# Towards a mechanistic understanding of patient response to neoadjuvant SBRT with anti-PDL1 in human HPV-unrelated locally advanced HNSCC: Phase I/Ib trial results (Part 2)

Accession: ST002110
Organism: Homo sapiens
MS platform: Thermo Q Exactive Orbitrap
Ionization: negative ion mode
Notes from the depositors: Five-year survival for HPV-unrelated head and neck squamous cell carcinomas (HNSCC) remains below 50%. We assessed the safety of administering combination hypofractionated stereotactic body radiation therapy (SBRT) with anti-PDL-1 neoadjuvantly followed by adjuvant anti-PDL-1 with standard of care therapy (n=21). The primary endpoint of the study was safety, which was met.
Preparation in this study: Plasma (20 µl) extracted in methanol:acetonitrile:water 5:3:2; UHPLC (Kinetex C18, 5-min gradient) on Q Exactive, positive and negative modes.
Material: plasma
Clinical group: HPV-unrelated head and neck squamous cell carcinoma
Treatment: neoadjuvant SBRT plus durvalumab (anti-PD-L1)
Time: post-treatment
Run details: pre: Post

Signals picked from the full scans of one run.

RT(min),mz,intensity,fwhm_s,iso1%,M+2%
1.80,471.242,2.9e4,2,-,-
1.80,140.034,1.2e4,5,-,-
1.81,262.046,1.7e5,2,-,-
1.81,345.050,1.2e5,7,20,-
1.81,219.113,1.1e5,1,-,-
1.81,255.233,9.5e4,30,-,-
1.81,446.291,8.3e4,1,-,-
1.81,300.044,7.3e4,4,-,-
1.81,363.061,6.9e4,4,-,-
1.81,607.244,6.6e4,2,-,-
1.81,301.041,6.2e4,3,-,-
1.81,96.958,6.1e4,1,-,-
1.81,160.934,5.7e4,6,-,-
1.81,225.113,5.5e4,3,-,-
1.81,377.022,5.3e4,4,-,-
1.81,505.208,5.1e4,2,-,-
1.81,100.932,4.8e4,5,-,-
1.81,114.933,4.6e4,27,-,-
1.81,287.150,4.4e4,2,-,-
1.81,276.054,4.4e4,4,-,-
1.81,273.171,3.8e4,5,-,-
1.81,297.065,3.3e4,6,-,-
1.81,144.922,3.2e4,5,-,-
1.81,118.926,3.1e4,9,-,-
1.81,302.073,2.9e4,5,-,-
1.81,209.085,2.5e4,4,-,-
1.81,401.916,2.4e4,3,-,-
1.81,236.979,2.3e4,2,-,-
1.81,355.029,2.3e4,3,-,-
1.81,341.003,2.2e4,5,-,-
1.81,363.943,2.2e4,2,-,-
1.81,92.926,2.2e4,5,-,-
1.81,223.101,2.1e4,4,-,-
1.81,196.842,2.0e4,3,-,-
1.81,399.919,2.0e4,3,-,-
1.81,136.039,1.8e4,9,-,-
1.81,255.088,1.8e4,2,-,-
1.81,99.924,1.7e4,4,-,-
1.81,377.076,1.7e4,2,-,-
1.81,165.836,1.6e4,2,-,-
1.81,226.145,1.6e4,4,-,-
1.81,94.924,1.6e4,6,-,-
1.81,245.176,1.6e4,8,-,-
1.81,307.065,1.5e4,3,-,-
1.81,180.972,1.3e4,2,-,-
1.81,124.039,1.2e4,2,-,-
1.81,343.140,6.5e4,2,-,-
1.81,297.134,5.2e4,2,-,-
1.81,168.102,3.7e4,2,-,-
1.81,276.181,2.5e4,2,-,-
1.81,357.155,2.1e4,2,-,-
1.82,220.941,1.7e5,1,-,-
1.82,222.938,1.0e5,1,-,-
1.82,443.141,6.8e4,4,26,-
1.82,211.097,5.6e4,3,-,-
1.82,427.216,3.6e4,2,-,-
1.82,295.155,3.6e4,2,-,-
1.82,237.112,3.5e4,2,-,-
1.82,162.019,3.1e4,3,-,-
1.82,339.003,2.6e4,3,-,-
1.82,155.082,2.0e4,3,-,-
1.82,205.086,1.4e4,3,-,-
1.82,213.185,1.1e4,3,-,-
1.83,244.908,1.8e5,1,-,-
1.83,183.138,1.8e5,2,-,-
1.83,246.905,1.7e5,1,-,-
1.83,199.133,1.1e5,3,-,-
1.83,165.055,4.2e4,3,-,-
1.83,165.091,3.2e4,2,-,-
1.83,143.107,1.9e5,4,-,-
1.83,631.142,1.8e5,2,27,-
1.83,266.889,1.8e5,2,-,-
1.83,136.890,1.5e5,4,-,-
1.83,117.927,1.3e5,33,-,-
1.83,264.891,1.3e5,2,-,-
1.83,149.060,1.1e5,4,-,-
1.83,578.346,1.1e5,6,25,-
1.83,237.098,1.0e5,9,-,-
1.83,318.980,8.6e4,2,-,-
1.83,590.346,8.3e4,4,31,-
1.83,135.044,7.2e4,4,-,-
1.83,161.099,6.4e4,9,-,-
1.83,267.073,5.8e4,5,-,-
1.83,135.894,5.1e4,4,-,-
1.83,340.096,4.8e4,2,-,-
1.83,604.362,4.1e4,4,34,-
1.83,249.153,4.0e4,2,-,-
1.83,516.294,3.5e4,2,-,-
1.83,195.810,3.3e4,4,-,-
1.83,285.171,3.2e4,7,-,-
1.83,265.093,3.1e4,4,-,-
1.83,197.118,3.1e4,4,-,-
1.83,153.867,2.7e4,4,-,-
1.83,132.899,2.5e4,3,-,-
1.83,425.201,2.5e4,3,-,-
1.83,76.968,2.2e4,5,-,-
1.83,152.967,2.1e4,5,-,-
1.83,281.088,2.0e4,5,-,-
1.83,199.804,2.0e4,2,-,-
1.83,167.107,2.0e4,5,-,-
1.83,222.066,1.8e4,3,-,-
1.83,302.197,1.8e4,6,-,-
1.83,281.248,1.7e4,3,-,-
1.83,327.181,1.7e4,7,-,-
1.83,158.911,1.6e4,5,-,-
1.83,137.891,1.6e4,4,-,-
1.83,155.865,1.6e4,7,-,-
1.83,305.033,1.6e4,3,-,-
1.83,159.938,1.6e4,6,-,-
1.83,141.127,1.6e4,3,-,-
1.83,136.015,1.5e4,2,-,-
1.83,160.910,1.5e4,10,-,-
1.83,251.113,1.5e4,5,-,-
1.83,279.048,1.4e4,3,-,-
1.83,552.331,1.4e4,3,-,-
1.83,209.118,1.4e4,8,-,-
1.83,636.349,1.4e4,5,-,-
1.83,205.107,1.3e4,6,-,-
1.83,343.213,1.3e4,4,-,-
1.83,301.202,1.3e4,10,-,-
1.83,716.265,1.2e4,5,-,-
1.83,119.033,1.2e4,6,-,-
1.83,189.095,1.2e4,5,-,-
1.83,96.968,1.1e4,6,-,-
1.84,310.838,1.8e5,2,-,-
1.84,227.129,1.7e5,4,14,-
1.84,187.133,1.6e5,3,-,-
1.84,222.124,1.3e5,9,12,-
1.84,283.104,8.9e4,9,-,-
1.84,188.071,8.5e4,2,-,-
1.84,151.039,5.8e4,3,-,-
1.84,223.118,5.6e4,9,-,-
1.84,359.066,5.3e4,8,-,-
1.84,222.120,4.9e4,9,-,-
1.84,297.119,3.8e4,9,-,-
1.84,197.807,3.7e4,3,-,-
1.84,558.333,2.9e4,9,-,-
1.84,295.086,2.8e4,10,-,-
1.84,287.186,2.5e4,3,-,-
1.84,329.109,2.2e4,6,-,-
1.84,208.105,2.0e4,9,-,-
1.84,526.315,1.6e4,5,-,-
1.84,135.970,1.5e4,8,-,-
1.84,84.020,1.2e4,5,-,-
1.85,290.197,1.1e5,3,-,-
1.85,272.187,3.5e4,2,-,-
1.85,297.170,1.9e4,7,-,-
1.85,530.302,7.6e4,4,24,31
1.85,304.213,7.6e4,2,-,-
1.85,213.149,4.6e4,4,-,-
1.85,286.202,3.7e4,2,-,-
1.85,251.129,3.4e4,2,-,-
1.85,226.181,3.1e4,2,-,-
1.85,608.318,3.0e4,3,-,-
1.85,127.112,2.1e4,3,-,-
1.85,378.241,1.7e4,10,-,-
1.85,134.024,1.5e4,3,-,-
1.86,253.144,2.8e4,9,-,-
1.87,165.040,1.1e5,2,-,-
1.87,209.081,9.1e3,2,-,-
1.88,132.991,1.7e5,1,-,-
1.88,68.994,1.2e5,1,-,-
1.88,193.086,2.1e4,8,-,-
1.88,209.102,1.5e4,8,-,-
1.88,313.114,1.1e4,7,-,-
1.88,119.946,6.2e3,3,-,-
1.89,507.223,1.5e5,2,-,-
1.89,449.254,1.1e5,2,-,-
1.89,169.122,4.9e4,2,-,-
1.89,163.075,3.6e4,6,-,-
1.89,225.149,2.4e4,3,-,-
1.89,223.028,2.2e4,2,-,-
1.89,254.176,5.4e4,2,-,-
1.89,325.165,3.7e4,2,-,-
1.89,227.165,3.0e4,2,-,-
1.89,775.679,1.6e4,1,-,-
1.89,281.176,1.3e4,2,-,-
1.90,240.160,1.4e5,4,-,-
1.90,407.207,1.4e5,1,-,-
1.90,138.018,1.2e5,3,-,-
1.90,421.223,7.8e4,1,-,-
1.90,223.133,7.2e3,4,-,-
1.91,201.149,7.1e4,3,-,-
1.91,263.129,4.4e4,2,-,-
1.91,315.181,3.4e4,3,-,-
1.92,566.346,1.4e5,3,30,-
1.93,150.001,1.3e5,2,-,-
1.93,219.105,1.1e5,2,-,-
1.93,580.362,1.0e5,4,31,-
1.93,595.289,7.7e4,2,-,-
1.93,235.082,7.4e4,2,-,-
1.93,307.159,6.4e4,2,-,-
1.93,211.133,5.5e4,2,-,-
1.93,135.944,5.3e4,5,-,-
1.93,241.181,2.5e4,2,-,-
1.93,269.176,2.3e4,9,-,-
1.93,79.955,2.3e4,2,-,-
1.93,556.321,2.1e4,3,-,-
1.93,854.591,2.0e4,12,-,-
1.93,241.163,1.9e4,4,-,-
